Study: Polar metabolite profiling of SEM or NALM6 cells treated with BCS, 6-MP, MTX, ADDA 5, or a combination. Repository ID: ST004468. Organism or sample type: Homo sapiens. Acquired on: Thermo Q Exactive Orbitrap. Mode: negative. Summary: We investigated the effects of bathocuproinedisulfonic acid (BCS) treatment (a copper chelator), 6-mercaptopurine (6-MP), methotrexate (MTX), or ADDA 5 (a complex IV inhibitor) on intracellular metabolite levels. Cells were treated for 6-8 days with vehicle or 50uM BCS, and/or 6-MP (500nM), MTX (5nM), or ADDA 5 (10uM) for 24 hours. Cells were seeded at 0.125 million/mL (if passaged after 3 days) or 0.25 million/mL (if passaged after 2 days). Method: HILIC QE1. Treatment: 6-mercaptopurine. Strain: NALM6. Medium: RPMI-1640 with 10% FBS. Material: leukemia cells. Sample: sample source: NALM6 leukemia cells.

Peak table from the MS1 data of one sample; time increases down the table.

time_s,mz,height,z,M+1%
677,80.965,1.5e6,-,-
677,191.020,1.5e6,-,-
677,118.999,1.4e6,-,-
677,87.009,1.4e6,-,-
677,88.004,1.4e6,-,-
677,127.999,1.2e6,-,-
677,75.009,1.2e6,-,-
677,186.004,1.2e6,-,-
677,136.040,1.2e6,-,-
677,166.975,1.2e6,-,-
677,117.019,1.2e6,-,-
677,96.970,1.1e6,-,-
677,89.024,1.1e6,-,-
677,129.031,1.1e6,-,-
677,110.970,1.0e6,-,-
677,163.025,9.6e5,-,-
677,207.015,8.7e5,-,-
677,126.020,8.7e5,-,-
677,278.016,8.6e5,1,6
677,166.015,8.2e5,-,-
677,134.047,8.1e5,-,-
677,88.985,6.8e5,-,-
677,88.991,6.6e5,-,-
677,168.984,6.6e5,-,-
677,255.233,6.2e5,-,-
677,74.025,6.0e5,-,-
677,83.025,6.0e5,-,-
677,76.970,5.8e5,-,-
677,85.030,5.7e5,-,-
677,188.020,5.7e5,-,-
677,197.003,5.7e5,-,-
677,161.009,5.5e5,-,-
677,112.988,5.3e5,-,-
678,216.015,3.0e6,1,7
681,245.972,4.7e6,1,8
681,154.981,1.4e6,-,-
681,73.017,1.1e6,-,-
681,174.017,8.6e5,-,-
681,229.977,8.3e5,-,-
685,123.009,1.9e6,1,6
685,124.017,1.2e6,-,-
685,362.085,7.7e5,1,12
688,483.966,8.1e5,-,-
688,402.996,2.1e6,-,-
691,251.962,2.6e6,2,18
691,116.983,1.7e6,-,-
691,87.009,1.4e6,-,-
691,88.004,1.0e6,-,-
691,96.960,1.0e6,-,-
691,118.999,8.4e5,-,-
691,129.031,7.8e5,-,-
691,85.004,6.0e5,-,-
691,112.988,5.8e5,-,-
693,89.025,1.0e6,-,-
694,207.015,6.8e6,-,-
694,216.015,4.6e6,-,-
694,163.025,3.2e6,-,-
694,173.009,2.1e6,-,-
694,251.962,1.8e6,-,-
694,85.030,8.0e5,-,-
696,482.962,8.3e6,-,-
696,402.996,2.4e6,1,10
696,504.931,2.2e6,1,26
696,290.968,1.9e6,1,6
696,335.017,1.6e6,1,16
696,125.024,1.0e6,-,-
696,458.903,9.5e5,-,-
696,270.992,9.5e5,1,17
696,415.956,7.4e5,-,-
696,582.980,6.8e5,1,28
696,255.233,6.5e5,-,-
699,245.972,6.8e5,-,-
703,174.017,1.1e6,-,-
703,103.004,9.1e5,-,-
704,306.986,5.5e6,1,17
704,338.989,4.2e6,1,9
704,458.903,4.2e6,1,14
704,136.994,4.1e6,-,-
704,138.020,3.5e6,-,-
704,125.007,3.3e6,-,-
704,335.017,2.9e6,-,-
704,127.004,2.7e6,-,-
704,135.986,2.7e6,-,-
704,139.994,2.2e6,-,-
704,138.986,2.1e6,-,-
704,199.008,1.8e6,-,-
704,154.996,1.8e6,-,-
704,257.982,1.5e6,-,-
704,270.992,1.4e6,-,-
704,122.025,1.2e6,-,-
704,335.062,1.1e6,1,26
704,382.966,1.1e6,1,15
704,319.031,1.1e6,-,-
704,313.005,1.1e6,-,-
704,364.992,1.1e6,-,-
704,421.063,1.0e6,1,2
704,548.993,9.9e5,1,16
704,360.058,9.8e5,1,18
704,154.994,9.6e5,-,-
704,172.958,9.5e5,-,-
704,293.176,9.3e5,-,-
704,229.977,9.1e5,-,-
704,359.026,9.0e5,-,-
704,517.997,8.6e5,1,31
704,382.063,8.1e5,-,-
704,363.018,7.9e5,1,3
704,582.980,7.7e5,-,-
704,400.976,7.0e5,1,25
704,481.019,6.5e5,-,-
704,219.969,5.8e5,-,-
706,111.009,2.7e6,1,9
706,101.025,2.4e6,-,-
706,153.990,8.3e5,-,-
709,481.978,2.7e6,1,20
709,198.986,1.1e6,-,-
709,245.972,1.0e6,1,13
709,402.012,9.6e5,1,13
709,251.962,6.8e5,2,27
709,154.981,6.6e5,-,-
709,503.946,5.3e5,-,-
711,169.992,4.2e6,-,-
711,182.010,3.6e6,-,-
711,105.019,2.3e6,-,-
711,197.977,1.4e6,-,-
711,197.979,1.2e6,-,-
711,197.003,6.5e5,-,-
711,193.008,6.1e5,-,-
712,94.981,7.6e6,-,-
712,88.988,5.9e6,-,-
712,135.030,5.8e6,-,-
712,128.035,5.4e6,1,5
712,129.019,4.9e6,-,-
712,110.991,4.7e6,-,-
712,147.030,4.5e6,-,-
712,306.986,3.1e6,1,14
712,145.014,3.1e6,1,4
712,108.000,2.8e6,-,-
712,122.991,2.4e6,-,-
712,152.989,2.3e6,-,-
712,136.994,2.1e6,-,-
712,108.992,2.0e6,-,-
712,257.982,2.0e6,-,-
712,168.984,1.8e6,-,-
712,125.002,1.5e6,-,-
712,96.970,1.3e6,-,-
712,99.009,1.3e6,-,-
712,251.470,1.1e6,2,23
712,151.994,1.1e6,-,-
712,229.977,1.1e6,-,-
712,396.961,1.1e6,-,-
712,87.009,1.0e6,-,-
712,125.995,9.8e5,-,-
712,172.958,9.4e5,-,-
712,458.903,7.9e5,-,-
712,185.987,7.6e5,-,-
712,85.004,7.4e5,-,-
712,319.031,7.3e5,-,-
712,109.041,6.7e5,-,-
712,255.233,6.6e5,-,-
712,133.014,6.4e5,-,-
712,364.991,6.4e5,1,21
712,107.991,6.4e5,-,-
712,168.013,6.0e5,-,-
712,125.024,5.7e5,-,-
712,85.030,5.6e5,-,-
712,98.025,5.4e5,-,-
717,245.972,8.4e5,-,-
717,229.977,7.9e5,-,-
717,378.029,7.8e5,-,-
717,255.233,7.1e5,1,17
719,191.020,3.2e6,-,-
719,173.009,5.9e5,-,-
720,155.000,3.4e6,-,-
720,209.030,7.3e5,-,-
722,105.019,2.5e6,-,-
722,216.015,1.6e6,-,-
724,135.030,6.1e6,-,-
724,306.986,2.8e6,1,14
724,80.965,1.7e6,-,-
724,335.017,1.4e6,1,22
724,117.019,1.0e6,-,-
724,366.971,1.0e6,1,14
724,172.025,9.9e5,-,-
724,166.015,9.4e5,1,10
724,335.063,8.0e5,1,18
724,461.058,7.8e5,1,23
724,255.233,7.6e5,-,-
724,339.057,7.4e5,1,13
724,127.999,5.9e5,-,-
724,364.991,5.9e5,-,-
724,229.959,5.5e5,-,-
724,315.995,5.5e5,-,-
725,174.017,9.9e5,-,-
725,103.004,9.1e5,-,-
730,315.995,2.6e6,1,9
730,216.015,2.3e6,1,10
730,80.965,1.7e6,-,-
730,155.993,1.5e6,-,-
730,76.970,6.3e5,-,-
734,154.015,6.3e6,1,6
734,128.035,4.3e6,-,-
734,138.020,2.6e6,1,7
734,306.986,2.3e6,-,-
734,395.969,1.4e6,1,11
734,335.017,1.3e6,-,-
734,257.982,1.2e6,-,-
734,396.961,8.0e5,-,-
734,172.958,7.5e5,-,-
734,335.063,6.8e5,1,13
734,172.025,6.7e5,-,-
734,134.047,6.4e5,-,-
734,255.233,6.4e5,1,25
734,482.962,6.4e5,-,-
734,481.978,6.2e5,-,-
740,106.996,2.3e6,-,-
740,335.017,1.3e6,-,-
740,315.995,8.6e5,1,12
740,257.982,8.0e5,-,-
742,94.981,6.6e6,-,-
742,147.030,3.9e6,-,-
742,80.965,1.3e6,-,-
742,115.004,1.3e6,-,-
742,89.025,1.2e6,-,-
742,96.970,9.0e5,-,-
742,83.025,6.9e5,-,-
743,394.965,7.7e6,-,-
743,361.042,3.7e6,-,-
743,306.986,1.8e6,1,11
743,388.945,8.3e5,-,-
743,396.961,5.7e5,-,-
745,174.017,6.1e5,-,-
750,257.982,6.0e5,-,-
751,154.015,6.3e6,1,6
751,105.019,1.7e6,-,-
751,138.020,1.6e6,1,6
751,106.996,1.4e6,-,-
751,337.042,9.0e5,1,9
751,315.995,8.7e5,1,13
751,123.999,8.6e5,-,-
751,312.037,6.5e5,-,-
751,141.019,5.5e5,1,8
751,362.045,5.3e5,-,-
755,73.017,9.3e5,-,-
755,76.988,5.6e5,-,-
761,172.958,8.6e5,-,-
763,347.026,6.4e6,1,14
763,306.986,3.4e6,1,11
763,361.042,2.9e6,-,-
763,335.017,2.9e6,1,14
763,187.966,2.6e6,1,5
763,106.996,2.3e6,-,-
763,379.013,2.2e6,1,13
763,143.976,1.9e6,-,-
763,257.982,1.2e6,-,-
763,396.960,1.1e6,1,25
763,255.233,8.1e5,1,19
763,437.030,8.0e5,1,15
763,337.042,7.4e5,-,-
763,169.014,5.8e5,-,-
763,312.037,5.3e5,-,-
763,141.019,5.3e5,-,-
765,116.983,6.7e6,1,3
765,80.965,1.7e6,-,-
765,101.024,1.4e6,-,-
765,88.004,1.2e6,-,-
765,117.019,1.0e6,-,-
765,89.024,9.7e5,-,-
765,129.031,9.7e5,-,-
765,75.009,8.7e5,-,-
765,76.970,6.7e5,-,-
769,128.035,5.4e6,-,-
769,135.030,5.2e6,-,-
769,147.030,4.5e6,-,-
769,129.019,4.1e6,-,-
769,127.004,3.8e6,-,-
769,138.020,2.7e6,-,-
769,105.019,2.5e6,-,-
769,191.020,2.3e6,-,-
769,165.040,1.3e6,-,-
769,99.009,1.1e6,-,-
769,115.004,1.0e6,-,-
769,126.020,8.7e5,-,-
769,87.009,8.7e5,-,-
769,142.999,8.5e5,-,-
769,161.009,7.3e5,-,-
769,163.025,7.0e5,-,-
769,167.005,6.4e5,-,-
769,388.945,6.2e5,-,-
769,209.030,5.6e5,-,-
773,175.025,6.6e6,1,8
773,123.999,1.3e6,1,7
773,123.009,6.3e5,-,-
773,155.000,5.9e5,-,-
773,293.176,5.8e5,1,22
774,306.986,3.8e6,1,15
774,335.017,3.6e6,1,17
774,361.042,3.3e6,1,11
774,337.042,1.1e6,1,17
774,185.987,1.0e6,-,-
774,229.977,1.0e6,1,8
774,382.966,7.6e5,1,17
774,154.947,6.0e5,-,-
774,332.063,5.4e5,1,22
781,127.004,5.2e6,1,5
781,147.030,4.3e6,-,-
781,145.014,3.5e6,1,6
781,88.988,3.3e6,1,2
781,306.986,2.8e6,1,14
781,335.017,2.6e6,1,15
781,105.019,2.5e6,1,3
781,116.983,1.9e6,-,-
781,337.042,1.6e6,1,11
781,101.025,1.3e6,-,-
781,99.009,1.3e6,1,6
781,88.004,1.2e6,-,-
781,115.004,1.2e6,-,-
781,257.982,1.1e6,1,13
781,117.019,1.1e6,-,-
781,75.009,1.0e6,-,-
781,366.971,1.0e6,-,-
781,255.233,8.9e5,1,17
781,87.009,8.8e5,-,-
781,129.031,8.5e5,-,-
781,96.970,8.3e5,-,-
781,161.009,7.8e5,-,-
781,83.025,6.6e5,-,-
781,76.970,6.2e5,-,-
781,293.176,5.7e5,-,-
781,74.025,5.3e5,-,-
783,106.996,1.6e6,-,-
783,199.983,1.1e6,1,13
783,134.047,7.8e5,-,-
783,173.009,6.3e5,-,-
783,123.009,5.9e5,-,-
786,229.977,1.1e6,-,-
789,306.986,3.4e6,1,13
789,395.969,2.2e6,-,-
789,361.042,6.6e5,-,-
789,382.966,6.4e5,-,-
789,345.058,5.7e5,1,13
790,595.994,1.2e6,1,31
790,309.019,5.5e5,1,17
791,123.999,1.3e6,-,-
791,229.977,1.1e6,-,-
791,185.987,1.1e6,-,-
791,373.042,8.8e5,-,-
791,154.947,7.7e5,-,-
791,155.000,6.2e5,-,-
791,336.021,5.6e5,1,8
796,335.017,3.4e6,-,-
796,229.977,1.3e6,1,8
796,396.961,1.1e6,-,-
796,337.042,1.0e6,-,-
796,382.966,6.6e5,1,15
797,289.021,7.9e6,1,11
797,213.982,7.5e6,1,8
797,175.025,6.2e6,1,7
797,128.035,5.3e6,1,6
797,147.030,3.5e6,1,5
797,138.020,2.9e6,-,-
797,88.988,2.8e6,-,-
797,169.992,2.5e6,-,-
797,116.983,1.5e6,-,-
797,110.025,1.3e6,-,-
797,111.009,1.3e6,-,-
797,136.040,1.3e6,1,8
797,80.965,1.3e6,-,-
797,172.958,1.2e6,-,-
797,165.041,1.1e6,-,-
797,257.982,1.1e6,-,-
797,101.025,1.0e6,-,-
797,99.009,1.0e6,-,-
797,88.004,8.9e5,-,-
797,89.025,8.7e5,-,-
797,117.019,8.2e5,-,-
797,87.009,8.0e5,-,-
797,166.015,7.8e5,-,-
797,129.031,7.7e5,-,-
797,75.009,7.5e5,-,-
797,96.970,7.3e5,-,-
797,293.176,6.6e5,-,-
797,161.009,6.4e5,-,-
797,76.970,6.3e5,-,-
797,163.025,5.6e5,-,-
800,240.052,2.4e6,-,-
800,255.233,8.1e5,-,-
800,103.004,5.9e5,-,-
802,159.528,1.8e6,-,-
805,289.021,4.3e6,1,10
805,240.052,3.9e6,1,11
805,306.986,2.9e6,1,12
805,335.017,2.4e6,-,-
805,342.045,1.5e6,1,13
805,335.063,1.2e6,1,12
805,255.233,7.2e5,1,23
805,284.042,5.5e5,1,10
807,172.062,5.4e5,-,-
809,216.051,1.6e6,-,-
809,366.970,1.1e6,-,-
809,257.982,8.5e5,-,-
